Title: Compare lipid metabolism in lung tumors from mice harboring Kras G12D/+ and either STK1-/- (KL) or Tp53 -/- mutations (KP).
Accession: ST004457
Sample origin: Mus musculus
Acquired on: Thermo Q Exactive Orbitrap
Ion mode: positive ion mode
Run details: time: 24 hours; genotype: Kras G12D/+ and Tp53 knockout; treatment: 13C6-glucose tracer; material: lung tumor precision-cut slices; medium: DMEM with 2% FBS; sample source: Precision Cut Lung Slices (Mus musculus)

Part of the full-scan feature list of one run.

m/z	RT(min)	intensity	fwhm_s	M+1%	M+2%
719.532	11.35	2.6e6	5	-	-
736.491	11.35	1.8e6	5	53	-
1434.053	11.35	1.6e6	7	105	53
851.563	11.35	1.2e6	8	-	-
1529.085	11.35	1.2e6	6	98	-
1422.053	11.35	1.1e6	4	-	-
970.719	11.35	1.0e6	11	67	-
1487.079	11.35	5.4e6	4	57	-
662.511	11.35	4.9e6	6	43	-
1466.089	11.35	3.9e6	4	64	-
796.548	11.35	3.7e6	5	54	-
1484.069	11.35	2.8e6	5	113	-
782.571	11.35	2.5e6	10	-	-
772.547	11.35	2.0e6	6	47	-
1437.063	11.35	1.7e6	6	93	-
1473.112	11.35	1.4e6	4	73	93
1469.099	11.35	1.4e6	5	83	88
1506.082	11.35	1.2e6	6	-	-
1492.096	11.35	1.2e6	3	-	-
1542.072	11.35	1.1e6	7	-	-
1463.079	11.36	9.7e6	5	80	39
813.574	11.36	6.9e6	6	42	-
732.950	11.36	1.0e6	5	-	-
752.520	11.37	5.2e6	8	47	-
694.480	11.37	1.2e6	4	-	-
736.585	11.37	1.0e6	5	-	-
829.598	11.37	9.2e5	4	-	-
664.528	11.38	1.1e7	5	40	14
1460.069	11.38	1.0e7	5	92	47
920.631	11.38	3.5e6	5	40	-
748.598	11.38	1.8e6	5	-	-
850.559	11.38	1.6e6	14	-	-
1468.095	11.38	1.5e6	4	-	-
1472.110	11.38	1.3e6	5	-	-
982.567	11.38	1.1e6	4	55	-
672.554	11.38	1.1e6	3	-	-
591.535	11.39	5.0e6	7	46	14
897.019	11.39	1.5e6	5	100	-
1464.894	11.39	1.3e6	5	105	-
987.523	11.39	1.2e6	4	-	-
899.776	11.39	1.1e6	6	-	-
801.563	11.39	1.0e6	5	-	-
596.566	11.40	1.1e7	5	41	10
712.491	11.40	7.4e6	5	38	12
512.197	11.40	3.6e6	14	24	-
785.606	11.40	3.4e6	5	50	-
1535.090	11.40	2.0e6	9	-	-
818.591	11.40	2.0e6	6	-	-
823.989	11.40	1.6e6	5	118	-
1281.841	11.40	1.5e6	6	68	-
715.575	11.41	8.5e6	6	43	-
691.501	11.41	3.8e6	6	43	-
594.545	11.41	2.1e6	6	46	-
814.592	11.41	1.8e6	5	53	-
849.765	11.41	1.1e6	7	-	-
746.533	11.42	9.4e6	8	40	-
784.584	11.42	7.9e6	4	40	15
909.617	11.42	7.5e6	5	44	29
892.590	11.42	6.7e6	5	41	-
734.568	11.42	4.6e6	3	41	-
534.488	11.42	2.2e6	5	49	-
867.817	11.42	2.1e6	16	52	-
738.543	11.42	1.9e6	5	53	-
738.659	11.42	1.6e6	8	53	-
564.429	11.42	1.4e6	5	-	-
857.778	11.42	1.3e6	20	-	-
936.801	11.42	1.3e6	28	-	-
1619.108	11.42	1.1e6	4	-	-
776.543	11.43	1.1e7	7	45	-
873.764	11.43	5.0e6	8	-	-
974.818	11.43	3.1e6	16	64	-
907.638	11.43	2.0e6	4	39	-
835.622	11.43	2.0e6	5	50	-
1534.085	11.43	1.7e6	7	-	-
922.647	11.43	1.4e6	5	48	-
842.590	11.43	1.3e6	3	-	-
516.426	11.43	1.2e6	4	-	-
825.627	11.43	1.1e6	5	-	-
561.524	11.43	1.0e6	8	-	-
817.601	11.43	9.7e5	5	-	-
552.498	11.43	9.5e5	4	-	-
579.535	11.44	3.1e6	4	42	-
1255.789	11.44	1.9e6	4	61	-
1451.080	11.44	1.4e6	4	62	65
923.780	11.44	1.0e6	8	-	-
748.549	11.45	4.9e6	6	38	-
742.537	11.45	4.8e6	5	48	-
914.642	11.45	3.4e6	4	49	20
826.559	11.45	2.5e6	8	54	-
841.568	11.45	2.2e6	5	63	26
691.575	11.45	2.2e6	5	45	-
669.517	11.45	1.5e6	7	-	-
1448.070	11.45	1.4e6	5	99	-
729.575	11.45	1.3e6	3	-	-
589.555	11.45	1.2e6	5	45	-
823.619	11.45	1.1e6	5	-	-
919.609	11.45	1.1e6	5	-	-
563.540	11.45	1.1e6	5	-	-
732.583	11.45	9.5e5	3	-	-
666.507	11.45	9.3e5	7	-	-
688.528	11.46	4.4e6	12	44	-
765.516	11.46	4.3e6	5	68	17
897.585	11.46	3.1e6	4	54	21
1510.084	11.46	2.7e6	4	109	-
646.582	11.46	2.3e6	5	61	-
637.555	11.46	2.3e6	4	59	-
724.528	11.46	1.4e6	10	-	-
540.498	11.46	1.3e6	5	-	-
802.536	11.46	1.3e6	4	-	-
1587.111	11.46	1.1e6	3	87	-
908.797	11.46	9.8e5	4	-	-
878.569	11.47	9.4e6	4	60	16
762.506	11.47	8.1e6	5	55	15
894.599	11.47	2.4e6	5	68	-
1560.100	11.47	2.0e6	9	-	-
641.550	11.47	1.9e6	5	51	-
1562.107	11.47	1.7e6	4	-	-
1499.086	11.47	1.4e6	3	-	-
617.550	11.47	1.1e6	7	-	-
1591.128	11.47	9.5e5	3	-	-
1516.112	11.48	6.1e6	5	-	-
1540.113	11.48	6.0e6	4	-	-
1536.099	11.48	3.7e6	4	107	-
1477.094	11.48	3.5e6	4	58	42
1563.110	11.48	3.2e6	4	95	62
881.577	11.48	2.9e6	5	53	-
1543.124	11.48	2.3e6	3	-	-
849.584	11.48	1.8e6	4	54	-
1501.094	11.48	1.6e6	3	75	-
948.330	11.48	1.2e6	2	-	-
901.580	11.48	9.9e5	6	71	-
873.585	11.49	5.8e6	5	69	19
613.555	11.49	5.1e6	6	50	-
1507.120	11.49	2.4e6	5	98	-
779.588	11.49	1.8e6	8	-	-
1474.083	11.49	1.7e6	4	96	73
1520.126	11.49	1.6e6	3	-	-
720.631	11.49	1.0e6	4	-	-
1433.105	11.49	7.3e6	5	104	54
636.497	11.49	2.2e6	4	-	-
1426.135	11.49	1.8e6	3	92	-
1510.134	11.49	1.1e6	10	-	-
961.540	11.49	1.1e6	5	-	-
717.621	11.50	6.9e6	5	-	-
741.515	11.50	4.2e6	5	-	-
681.524	11.50	2.5e6	6	-	-
1416.176	11.50	1.5e6	3	-	-
1418.182	11.50	1.2e6	3	-	-
774.595	11.50	1.1e6	9	-	-
727.654	11.50	1.0e6	5	-	-
776.580	11.50	9.9e5	7	-	-
711.599	11.51	9.9e6	5	43	-
709.594	11.51	6.3e6	5	47	-
582.544	11.51	4.9e6	5	-	-
657.235	11.51	4.0e6	6	-	-
717.514	11.51	3.1e6	6	-	-
1442.079	11.51	2.3e6	4	-	-
864.640	11.51	1.5e6	5	-	-
1420.188	11.51	1.2e6	3	-	-
769.598	11.51	1.1e6	14	-	-
721.633	11.51	1.1e6	4	-	-
714.506	11.52	1.0e7	6	41	15
865.580	11.52	4.7e6	5	62	-
719.627	11.52	3.1e6	4	-	-
962.041	11.52	1.6e6	6	-	-
741.530	11.52	1.0e6	3	-	-
815.562	11.53	9.1e6	9	31	13
712.527	11.53	3.3e6	4	41	-
792.553	11.53	3.3e6	3	-	-
1511.137	11.53	3.2e6	4	88	74
1557.137	11.53	2.5e6	3	101	60
1536.147	11.53	2.4e6	4	68	28
718.625	11.53	2.3e6	5	-	-
742.519	11.53	1.8e6	6	-	-
723.640	11.53	1.4e6	4	-	-
1613.126	11.53	1.0e6	4	119	-
712.724	11.53	1.0e6	3	-	-
882.606	11.54	6.0e6	4	50	25
885.616	11.54	3.2e6	4	31	-
1533.136	11.54	2.6e6	3	80	60
583.548	11.54	2.3e6	4	-	-
868.590	11.54	2.2e6	4	65	92
1568.138	11.54	1.8e6	6	68	-
762.543	11.54	1.6e6	5	-	-
1462.085	11.55	7.7e6	8	115	-
608.560	11.55	7.6e6	10	-	-
810.601	11.55	2.1e6	5	-	-
764.543	11.55	1.4e6	7	-	-
700.573	11.56	7.1e6	6	46	18
1466.098	11.56	7.0e6	4	64	49
1490.101	11.56	5.2e6	10	-	-
688.581	11.56	4.8e6	5	43	-
682.562	11.56	2.8e6	6	37	-
1561.104	11.56	2.8e6	4	-	-
520.509	11.56	2.4e6	8	-	-
1430.176	11.56	1.7e6	4	137	-
795.562	11.56	1.7e6	3	-	-
1424.068	11.56	1.6e6	5	58	-
1477.137	11.56	1.0e6	4	-	-
1536.100	11.56	4.8e6	5	106	-
1471.116	11.56	1.1e6	3	138	-
538.519	11.56	9.9e5	5	-	-
801.977	11.56	9.5e5	5	-	-
735.635	11.57	1.2e7	7	-	-
728.519	11.57	6.5e6	7	44	-
1436.071	11.57	3.4e6	6	92	-
918.606	11.57	2.0e6	4	-	-
1486.084	11.58	7.5e6	5	115	-
660.582	11.58	1.1e6	6	-	-
1496.089	11.59	9.6e6	5	100	55
812.522	11.59	3.1e6	6	62	-
864.574	11.59	1.3e6	9	-	-
655.566	11.60	7.3e6	8	53	31
737.641	11.60	4.0e6	6	-	-
888.516	11.60	2.4e6	6	-	-
1776.023	11.60	1.4e6	5	96	-
670.480	11.60	1.4e6	5	-	-
605.519	11.60	1.1e6	4	-	-
1478.099	11.60	1.1e6	7	-	-
1521.087	11.60	9.9e5	5	-	-
1444.037	11.60	9.3e5	3	-	-
1621.126	11.60	9.3e5	4	-	-
932.622	11.61	4.3e6	7	81	51
915.596	11.61	3.4e6	8	59	-
815.532	11.61	1.9e6	6	41	-
1474.085	11.61	1.7e6	4	-	-
1506.121	11.61	1.2e6	4	-	-
1509.132	11.61	1.2e6	10	-	-
937.638	11.61	1.2e6	5	-	-
860.314	11.61	1.1e6	5	-	-
736.638	11.62	3.9e6	6	-	-
658.576	11.62	3.3e6	7	38	-
1500.100	11.62	2.4e6	7	79	59
1524.142	11.62	1.9e6	4	71	-
658.238	11.62	1.7e6	15	-	-
1603.097	11.62	1.4e6	5	-	-
771.563	11.62	8.8e6	6	43	15
1512.100	11.62	8.6e6	4	95	-
738.542	11.62	7.7e6	5	44	-
720.496	11.62	7.1e6	5	40	-
512.197	11.62	3.4e6	9	29	-
609.563	11.62	3.3e6	10	54	-
1453.095	11.62	3.3e6	5	62	-
1450.084	11.62	2.6e6	6	130	-
814.984	11.62	2.2e6	8	65	-
795.594	11.62	2.1e6	6	-	-
1775.020	11.62	2.1e6	8	-	-
667.501	11.62	2.1e6	5	33	-
1628.963	11.62	2.0e6	7	-	-
1263.830	11.62	1.7e6	7	100	-
804.606	11.62	1.3e6	6	-	-
676.528	11.62	1.3e6	3	-	-
788.522	11.63	1.2e7	5	53	-
1488.099	11.63	9.1e6	6	101	-
664.491	11.63	5.6e6	4	37	-
1568.143	11.63	1.7e6	5	-	-
763.531	11.63	1.2e6	2	-	-
1615.140	11.63	9.9e5	4	85	-
1580.112	11.64	9.3e6	6	108	51
690.544	11.64	7.3e6	12	44	-
791.532	11.64	6.1e6	5	50	-
888.013	11.64	3.1e6	6	42	-
777.564	11.64	2.5e6	5	-	-
800.610	11.64	2.5e6	5	49	52
641.303	11.64	2.3e6	3	30	-
726.507	11.64	1.9e6	5	-	-
1591.140	11.64	1.9e6	6	95	-
1502.147	11.64	1.4e6	3	106	77
1498.136	11.64	1.4e6	3	-	-
856.775	11.64	1.3e6	4	-	-
1604.106	11.64	1.3e6	5	-	-
1283.292	11.64	1.2e6	5	-	-
1589.129	11.64	1.2e6	5	92	-
736.584	11.65	9.2e6	3	36	15
794.590	11.65	4.9e6	5	-	-
842.581	11.65	2.6e6	12	-	-
880.586	11.65	2.2e6	3	-	-
972.735	11.65	1.9e6	6	68	-
1629.966	11.65	1.8e6	6	-	-
704.523	11.65	1.8e6	6	-	-
1570.151	11.65	1.5e6	3	-	-
774.564	11.65	1.2e6	6	-	-
867.817	11.65	1.2e6	4	-	-
883.593	11.65	9.9e5	3	-	-
857.638	11.65	9.5e5	5	-	-
714.543	11.66	6.2e6	7	-	-
657.235	11.66	5.2e6	5	-	-
837.595	11.66	3.6e6	5	42	-
908.622	11.66	2.3e6	5	62	-
678.544	11.66	2.1e6	3	43	-
815.485	11.66	2.1e6	8	69	-
702.507	11.66	1.7e6	5	-	-
804.574	11.66	1.6e6	12	-	-
1555.079	11.66	1.3e6	2	-	-
903.811	11.66	1.0e6	4	-	-
767.532	11.67	9.7e6	4	41	12
543.548	11.67	6.8e6	4	39	-
631.566	11.67	4.7e6	5	39	-
1447.116	11.67	3.3e6	5	112	98
788.559	11.67	2.5e6	5	-	-
818.569	11.67	2.3e6	4	47	-
891.595	11.67	1.9e6	5	53	-
798.601	11.67	1.5e6	6	54	-
1476.093	11.67	1.4e6	8	-	-
723.516	11.67	1.3e6	3	-	-
1479.107	11.67	1.3e6	7	86	-
805.607	11.67	1.2e6	7	-	-
1470.053	11.67	1.0e6	3	-	-
812.675	11.67	9.5e5	3	-	-
716.558	11.68	7.5e6	8	36	-
859.595	11.68	2.2e6	10	-	-
1566.131	11.68	1.6e6	8	-	-
634.576	11.68	1.2e6	5	-	-
849.764	11.68	1.2e6	5	-	-
863.789	11.68	1.1e6	4	-	-
841.578	11.69	7.8e6	12	-	-
743.532	11.69	7.2e6	4	-	-
1572.120	11.69	2.1e6	6	101	53
1457.150	11.69	1.8e6	3	116	88
1463.167	11.69	1.6e6	5	-	-
843.584	11.69	1.5e6	12	61	-
1546.102	11.69	1.0e6	3	-	-
755.630	11.69	6.6e6	7	-	-
757.636	11.69	6.0e6	6	-	-
756.634	11.69	5.1e6	6	-	-
758.641	11.69	5.0e6	5	-	-
1435.123	11.69	4.5e6	6	104	-
672.496	11.69	2.3e6	4	-	-
1428.043	11.69	1.9e6	5	119	-
751.617	11.70	9.9e6	8	53	57
759.644	11.70	7.6e6	7	53	59
754.627	11.70	5.2e6	6	-	-
1491.192	11.70	2.8e6	4	72	82
763.659	11.70	2.4e6	5	-	-
1461.131	11.70	1.6e6	6	69	-
1506.127	11.70	9.5e5	3	-	-
750.613	11.71	8.8e6	8	-	-
860.599	11.71	1.8e6	9	-	-
698.513	11.72	5.9e6	7	-	-
797.581	11.72	2.9e6	8	-	-
1472.068	11.72	1.6e6	5	142	-
1528.123	11.72	1.5e6	5	-	-
1496.067	11.73	1.7e6	4	-	-
1430.057	11.73	1.6e6	3	99	-
742.275	11.73	1.5e6	5	-	-
1503.116	11.73	1.4e6	4	-	-
770.511	11.73	1.4e6	7	-	-
713.618	11.74	1.5e6	5	-	-
1422.054	11.75	5.9e6	6	118	-
1426.068	11.75	2.3e6	5	-	-
856.584	11.76	3.0e6	9	-	-
699.515	11.76	2.4e6	9	-	-
974.818	11.76	3.7e6	6	68	-
823.749	11.76	2.3e6	6	-	-
757.544	11.76	2.2e6	6	-	-
756.539	11.76	1.0e6	3	-	-
693.517	11.77	8.0e6	5	37	-
822.601	11.77	6.8e6	5	58	-
902.808	11.77	5.7e6	6	-	-
1424.061	11.77	3.2e6	6	87	-
816.576	11.77	2.9e6	6	-	-
920.771	11.77	1.5e6	5	-	-
723.025	11.77	1.4e6	6	-	-
724.600	11.77	1.1e6	5	-	-
798.584	11.77	9.9e5	15	-	-
773.579	11.78	6.1e6	6	48	-
549.488	11.78	2.7e6	4	-	-
762.601	11.78	2.1e6	4	69	-
923.781	11.78	2.1e6	10	-	-
820.739	11.78	1.2e6	3	-	-
886.786	11.78	1.1e6	3	-	-
770.570	11.79	7.6e6	6	44	-
862.786	11.79	3.9e6	5	62	-
950.818	11.79	3.6e6	5	78	-
702.544	11.79	2.4e6	5	-	-
768.554	11.79	2.2e6	5	59	-
747.514	11.79	1.5e6	8	-	-
795.594	11.79	1.3e6	5	-	-
874.786	11.79	9.5e5	6	-	-
906.791	11.80	6.7e6	6	88	20
714.619	11.80	4.6e6	7	70	30
828.551	11.80	3.5e6	5	73	-
704.559	11.80	3.2e6	5	-	-
1512.103	11.80	2.8e6	4	-	-
903.812	11.80	2.4e6	4	-	-
556.530	11.80	1.3e6	5	-	-
819.613	11.81	1.0e7	4	68	100
817.606	11.81	8.5e6	4	-	-
816.603	11.81	7.6e6	3	-	-
818.609	11.81	7.5e6	4	-	-
815.600	11.81	6.4e6	4	-	-
823.626	11.81	5.3e6	3	37	-
742.574	11.81	3.7e6	3	-	-
1496.069	11.81	3.0e6	3	96	-
724.528	11.81	2.7e6	5	-	-
849.765	11.81	2.0e6	4	-	-
1512.154	11.81	1.4e6	4	-	-
728.523	11.81	1.2e6	5	-	-
524.504	11.81	1.1e6	4	-	-
550.492	11.81	1.0e6	4	-	-
